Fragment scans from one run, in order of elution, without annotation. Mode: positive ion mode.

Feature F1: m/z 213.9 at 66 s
strong (>30%): 107.0 134.9 100.0 135.0 105.8 116.0 125.0 164.5 133.0 134.0

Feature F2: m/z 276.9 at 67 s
strong (>30%): 234.9 198.9 250.9 194.9 121.0 177.4
medium (5-30%): 153.0 161.9 267.0 167.9

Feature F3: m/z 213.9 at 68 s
strong (>30%): 134.0 89.0 143.0 125.0 99.0 116.0 133.0 201.9 203.9 143.5

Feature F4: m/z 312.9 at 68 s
strong (>30%): 294.9 258.9 276.9 216.4 199.4 277.9 253.9
medium (5-30%): 263.9 267.9 141.0

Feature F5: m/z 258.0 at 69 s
strong (>30%): 230.9 198.9 140.9 252.9 158.4 182.9 185.0 240.0 157.0 200.9

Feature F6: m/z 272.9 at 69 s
strong (>30%): 216.9 198.9 194.9 125.5 140.9 193.9 230.9 176.5 234.9 270.9

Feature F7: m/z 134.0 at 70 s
strong (>30%): 134.0 129.7 107.0
medium (5-30%): 107.1

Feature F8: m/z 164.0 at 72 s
strong (>30%): 134.0 98.0 134.9 164.0 138.0 155.0 145.5 107.0 143.0 116.0

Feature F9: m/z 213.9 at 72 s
strong (>30%): 98.0 134.0 155.0 116.5 169.0
medium (5-30%): 116.9 125.0 116.0 166.9 188.0

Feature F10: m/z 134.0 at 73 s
strong (>30%): 125.0 116.9 50.8 107.0 100.0 52.5 124.0 120.9 52.5
medium (5-30%): 106.6

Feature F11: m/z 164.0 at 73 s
strong (>30%): 134.0 143.0 116.0 116.9 117.5 134.5 98.0 143.0 153.0 125.0

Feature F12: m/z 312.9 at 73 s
strong (>30%): 276.9 260.9 259.9 281.9 246.9 258.9 51.0 217.0 291.4
medium (5-30%): 103.6

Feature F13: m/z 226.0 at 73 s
strong (>30%): 139.0 175.0 63.2 141.0 201.0 194.0
medium (5-30%): 203.9 47.0 105.0 121.0

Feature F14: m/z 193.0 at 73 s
strong (>30%): 153.0 173.0 138.9 116.9 176.9 120.1 52.5 168.9 129.0 134.9

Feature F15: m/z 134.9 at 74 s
strong (>30%): 134.9 107.0 98.0 116.0 72.4

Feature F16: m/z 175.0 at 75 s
strong (>30%): 139.0 157.0 175.0 132.0 125.0 140.0
medium (5-30%): 108.0 158.0 117.9 147.0

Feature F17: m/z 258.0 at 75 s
strong (>30%): 234.9 200.2 198.9 247.4 56.9 254.9 134.0 98.0 164.0 253.0

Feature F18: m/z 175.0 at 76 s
strong (>30%): 175.0 139.0 157.0 171.0 141.0 143.0 117.8 134.5 122.9 134.0

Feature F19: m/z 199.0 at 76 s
strong (>30%): 175.0 139.0 141.0 157.0 120.9 134.9 177.0 123.0 140.0 194.9

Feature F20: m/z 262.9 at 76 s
strong (>30%): 198.9 234.9 200.9 219.0 203.9 253.4 260.9 204.9 166.4 256.9

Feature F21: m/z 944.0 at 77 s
strong (>30%): 944.0 630.7 451.7 659.8
medium (5-30%): 718.5 629.8 923.0 661.2 286.3 836.6

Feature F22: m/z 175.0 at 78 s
strong (>30%): 175.0 157.0 159.0 141.0 139.0
medium (5-30%): 143.0 121.0 94.5 134.5 140.0

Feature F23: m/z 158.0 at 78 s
strong (>30%): 134.9 134.0 143.0 152.9 98.0 90.4 123.0 125.9 134.0 134.5

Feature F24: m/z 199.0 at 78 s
strong (>30%): 157.0 175.0 121.0 139.0 177.0
medium (5-30%): 141.0 68.7 80.2 158.0 102.5

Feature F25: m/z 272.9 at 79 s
strong (>30%): 198.9 235.0 98.9 159.0 239.9 268.0 201.9 186.4 105.4 165.9

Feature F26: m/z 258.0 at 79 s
strong (>30%): 198.9 234.9 252.9 175.0 143.0 216.9 200.9 180.9 250.9 181.0

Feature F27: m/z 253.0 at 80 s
strong (>30%): 234.9 198.9 216.9 200.9
medium (5-30%): 253.0 217.0 218.9 208.9 172.4 185.9

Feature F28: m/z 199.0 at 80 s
strong (>30%): 175.0 139.0 157.0 122.9 141.0 159.0 177.0
medium (5-30%): 154.0 96.6 125.4

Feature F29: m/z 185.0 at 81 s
strong (>30%): 134.0 116.0 98.0 117.0 143.0 107.0
medium (5-30%): 125.0 139.0 157.0 134.5

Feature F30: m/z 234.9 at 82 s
strong (>30%): 198.9 235.0 139.0 168.9 216.9 200.9 218.9 132.9 180.9 160.9

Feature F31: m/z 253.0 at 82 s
strong (>30%): 235.0 198.9 216.9
medium (5-30%): 180.9 252.9 139.0 236.0 186.9 64.2 192.6

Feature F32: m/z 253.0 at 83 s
strong (>30%): 235.0 198.9 216.9 253.0
medium (5-30%): 180.9 230.9 186.5 155.0 159.4 156.9

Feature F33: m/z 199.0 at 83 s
strong (>30%): 175.0 157.0 138.9 122.9 159.0
medium (5-30%): 141.0 114.0 88.3 121.0 169.0

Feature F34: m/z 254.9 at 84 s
strong (>30%): 235.0 216.9 198.9 200.9 208.9 157.0 236.0
medium (5-30%): 253.0 182.9 236.9

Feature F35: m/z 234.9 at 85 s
strong (>30%): 235.0 216.9 198.9 134.9 200.9 132.9 218.9
medium (5-30%): 180.9 150.9 175.0

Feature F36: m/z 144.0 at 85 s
strong (>30%): 134.0 116.0 98.0 125.0 120.9 134.5 92.2 134.9

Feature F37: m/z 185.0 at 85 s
strong (>30%): 125.0 134.0 107.0 135.0 143.0 59.1 134.5 143.9 98.0 159.0

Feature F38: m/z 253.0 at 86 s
strong (>30%): 216.9 234.9 198.9 253.0
medium (5-30%): 200.9 235.9 90.3 195.4 180.9 214.9

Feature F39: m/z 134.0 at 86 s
strong (>30%): 125.0 116.0 107.0 107.8 134.0 134.0 130.0 116.9
medium (5-30%): 98.0 120.9

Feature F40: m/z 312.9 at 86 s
strong (>30%): 276.9 258.9 294.9 134.0 216.9 227.1 291.4 185.9 108.8 290.9

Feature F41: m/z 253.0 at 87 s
strong (>30%): 198.9 234.9 236.9 216.9 253.0 208.9 200.9 180.9 202.5 73.7

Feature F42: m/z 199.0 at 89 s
strong (>30%): 139.0 157.0 175.0 159.0 141.0
medium (5-30%): 108.5 136.6 172.0 136.9 130.9

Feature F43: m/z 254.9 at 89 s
strong (>30%): 234.9 198.9 216.9
medium (5-30%): 236.9 208.9 180.9 235.9 253.0 165.9 136.9

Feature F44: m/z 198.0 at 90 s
strong (>30%): 175.0 139.0 157.0 141.0 122.9
medium (5-30%): 159.0 158.0 121.0 153.0 134.9

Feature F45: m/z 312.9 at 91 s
strong (>30%): 276.9 294.9 295.9 267.9 292.9 263.9 174.9 202.9 246.4 277.0

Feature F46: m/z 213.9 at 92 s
strong (>30%): 134.0 125.0 98.0 138.9 147.9 116.0 72.4 146.0 143.5 116.9

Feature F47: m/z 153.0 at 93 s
strong (>30%): 152.9 116.9 134.9 143.0 135.8 47.0 135.8
medium (5-30%): 137.8

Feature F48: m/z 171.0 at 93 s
strong (>30%): 116.9 134.5 149.0 107.0 116.5 171.0 54.7 77.4 117.9 153.0

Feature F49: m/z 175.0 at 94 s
strong (>30%): 157.0 139.0 175.0
medium (5-30%): 120.9 118.9 123.0 81.2 120.8 125.0 134.0

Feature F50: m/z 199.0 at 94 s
strong (>30%): 175.0 139.0 122.9 177.0 121.0 139.0 157.0 176.0 169.0 113.4

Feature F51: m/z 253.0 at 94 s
strong (>30%): 234.9 198.9 216.9
medium (5-30%): 200.9 208.9 236.9 217.0 215.4 253.0 236.0

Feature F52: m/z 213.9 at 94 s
strong (>30%): 116.9 134.0 116.0 89.0 108.0 107.0 105.0 175.0 128.9 117.0

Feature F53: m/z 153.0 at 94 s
strong (>30%): 116.9 142.0 134.9
medium (5-30%): 128.5

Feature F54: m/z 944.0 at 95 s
strong (>30%): 944.0
medium (5-30%): 816.6 869.1 810.6 685.1 602.4 560.6 744.6 902.0 334.9

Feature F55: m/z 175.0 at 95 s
strong (>30%): 139.0 157.0 125.0 146.0 134.0 66.0 95.9 116.0 120.9 171.0

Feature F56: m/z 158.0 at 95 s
strong (>30%): 134.0 107.0 89.0 125.0 125.5 134.9 107.5 152.5 127.0 143.0

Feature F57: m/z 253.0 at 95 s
strong (>30%): 234.9 198.9
medium (5-30%): 200.9 208.9 213.9 218.9 216.9 235.9 253.0 216.9

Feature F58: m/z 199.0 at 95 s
strong (>30%): 157.0 175.0 177.0 158.0 139.0 171.0 122.0 179.4
medium (5-30%): 90.0 156.5

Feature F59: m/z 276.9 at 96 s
strong (>30%): 235.0 198.9 216.9 177.9 126.7 201.0
medium (5-30%): 204.6 237.0 222.4 57.2

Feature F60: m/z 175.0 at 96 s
strong (>30%): 141.0 175.0 157.0 139.0 121.0 123.0 164.0 125.0 136.0 143.0

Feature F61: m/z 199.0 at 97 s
strong (>30%): 175.0 157.0 139.0 177.0 123.0 121.0 141.0 176.0 70.2 116.9

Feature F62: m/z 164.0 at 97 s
strong (>30%): 134.0 116.0 125.0 126.0 164.0 89.0 127.9 144.0 107.0 134.9

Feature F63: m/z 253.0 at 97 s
strong (>30%): 234.9 198.9 235.9 216.9 180.9 221.9 253.0 181.9
medium (5-30%): 220.6 218.9

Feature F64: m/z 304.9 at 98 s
strong (>30%): 227.9 228.9 150.0 183.4 231.9 261.9 282.4 241.9 263.9 243.4

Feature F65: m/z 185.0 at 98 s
strong (>30%): 89.0 116.0 143.0 98.0 121.0 125.0 116.9 107.0 173.0 175.0

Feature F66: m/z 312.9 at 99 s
strong (>30%): 294.9 276.9
medium (5-30%): 296.9 210.9 277.9 224.9 296.9 259.9 258.9 155.9

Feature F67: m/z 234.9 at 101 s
strong (>30%): 235.0 216.9 221.9 198.9 175.0 165.9 180.9 108.2 213.9 230.9

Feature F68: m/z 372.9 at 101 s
strong (>30%): 354.9 318.9 337.9 329.9 355.9 292.9 284.9 331.9 357.9 315.9

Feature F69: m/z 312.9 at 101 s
strong (>30%): 258.9 276.9 242.9 245.9 99.5 233.9 294.9 310.9 296.2 252.9

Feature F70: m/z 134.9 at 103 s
strong (>30%): 116.9 134.9 116.5 48.7 89.5 111.0 120.9 125.0 135.0
medium (5-30%): 126.1

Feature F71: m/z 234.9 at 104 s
strong (>30%): 198.9 216.9 168.9 178.9 160.9 235.0 208.9 217.9 199.0 102.0

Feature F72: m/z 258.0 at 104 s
strong (>30%): 234.9 216.9 198.9 212.9 170.7 155.9 125.0 125.9 252.9 220.0

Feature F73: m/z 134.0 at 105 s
strong (>30%): 116.9 107.0 117.0 114.5 134.0 125.0 98.0 120.9
medium (5-30%): 107.7 117.7

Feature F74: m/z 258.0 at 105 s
strong (>30%): 216.9 236.0 198.9 96.9 247.4 134.0 74.9 136.9 112.9 198.9

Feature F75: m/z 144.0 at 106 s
strong (>30%): 134.0 89.0 116.9 107.0 125.0 135.0 98.5 116.0 134.5 139.0

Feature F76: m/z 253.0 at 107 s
strong (>30%): 235.0 198.9 180.9 253.0 216.9
medium (5-30%): 200.9 181.9 212.9 191.1 139.0

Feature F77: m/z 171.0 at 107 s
strong (>30%): 116.9 134.9 125.0 153.0 134.0 118.9 143.0 138.0 80.3 127.0

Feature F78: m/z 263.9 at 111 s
strong (>30%): 198.9 182.9 216.9 235.0 195.0 217.0 169.9 221.9 219.0 218.0

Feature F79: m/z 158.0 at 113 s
strong (>30%): 134.0 135.0 107.0 98.0 143.0 89.0 116.0 155.0 107.0 116.9

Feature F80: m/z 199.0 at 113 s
strong (>30%): 139.0 175.0 123.0 157.0 141.0 109.0 57.6 107.1 113.0 177.0

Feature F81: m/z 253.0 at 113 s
strong (>30%): 234.9 216.9 198.9 235.9
medium (5-30%): 78.8 253.0 180.9 176.9 236.9 182.9

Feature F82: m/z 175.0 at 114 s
strong (>30%): 157.0 139.0 125.0 175.0
medium (5-30%): 121.0 72.1 123.0 134.0 153.0 93.7

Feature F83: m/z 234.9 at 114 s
strong (>30%): 198.9 216.9 235.0 132.9 168.9 180.9
medium (5-30%): 101.0 121.0 139.9 164.9

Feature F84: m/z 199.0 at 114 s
strong (>30%): 157.0 175.0 121.0 177.0 134.9 139.0 123.0 166.5 193.0 174.0

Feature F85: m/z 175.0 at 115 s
strong (>30%): 139.0 175.0 157.0 118.9
medium (5-30%): 134.0 126.0 73.1 143.0 90.5 107.0

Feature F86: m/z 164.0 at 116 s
strong (>30%): 134.0 143.0 99.0 116.9 98.0 116.0 127.0 107.0 125.0 120.9

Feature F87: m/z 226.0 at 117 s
strong (>30%): 157.0 175.0 139.0 169.4 150.9 156.0 139.9 155.0 111.6 200.9

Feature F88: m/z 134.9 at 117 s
strong (>30%): 125.0 98.0 107.0 120.9 126.0 76.9 134.9 100.2 116.9

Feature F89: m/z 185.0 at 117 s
strong (>30%): 143.0 134.0 116.0 98.0 107.0 120.9 125.0 135.0 51.6 92.8

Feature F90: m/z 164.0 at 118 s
strong (>30%): 107.0 81.8 134.9 98.0 125.0 144.0 154.9 143.0 164.0 116.0

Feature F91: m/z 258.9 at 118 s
strong (>30%): 198.9 236.9 173.5 216.9 200.9 201.9 196.9 255.0 215.9 118.6

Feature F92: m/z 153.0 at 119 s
strong (>30%): 116.9 58.2 134.9 140.6 103.1 117.4
medium (5-30%): 111.7

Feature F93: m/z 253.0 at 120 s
strong (>30%): 234.9 180.9 216.9
medium (5-30%): 198.9 199.9 218.9 77.5 120.2 170.0 217.9

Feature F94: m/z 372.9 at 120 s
strong (>30%): 354.9 372.9 98.1 319.9 176.2
medium (5-30%): 280.5 311.2 291.8 245.9 336.9

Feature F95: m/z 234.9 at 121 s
strong (>30%): 235.0 168.9 132.9 180.9 216.9 198.9 218.9
medium (5-30%): 146.9 115.1 202.0

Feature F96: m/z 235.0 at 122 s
strong (>30%): 234.9 198.9 180.9 168.9 80.3 216.9
medium (5-30%): 78.5 57.9 101.9 160.9

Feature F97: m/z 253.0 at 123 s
strong (>30%): 235.0 216.9 198.9 200.9
medium (5-30%): 178.9 191.9 165.9 164.0 168.9 182.9

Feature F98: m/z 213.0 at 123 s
strong (>30%): 125.0 107.0 134.0 175.0 98.0 132.9 143.0 143.5 165.0 116.0

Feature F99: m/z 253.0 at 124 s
strong (>30%): 198.9 235.0 216.9
medium (5-30%): 237.0 195.3 79.7 69.8 165.9 236.9 180.9

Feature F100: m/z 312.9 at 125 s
strong (>30%): 276.9 296.9 258.9 294.9 170.9 245.9 216.2 299.9 263.9 227.9

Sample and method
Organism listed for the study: Actinomyces
Acquired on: maXis
Study: ICBG Stuffs Upload
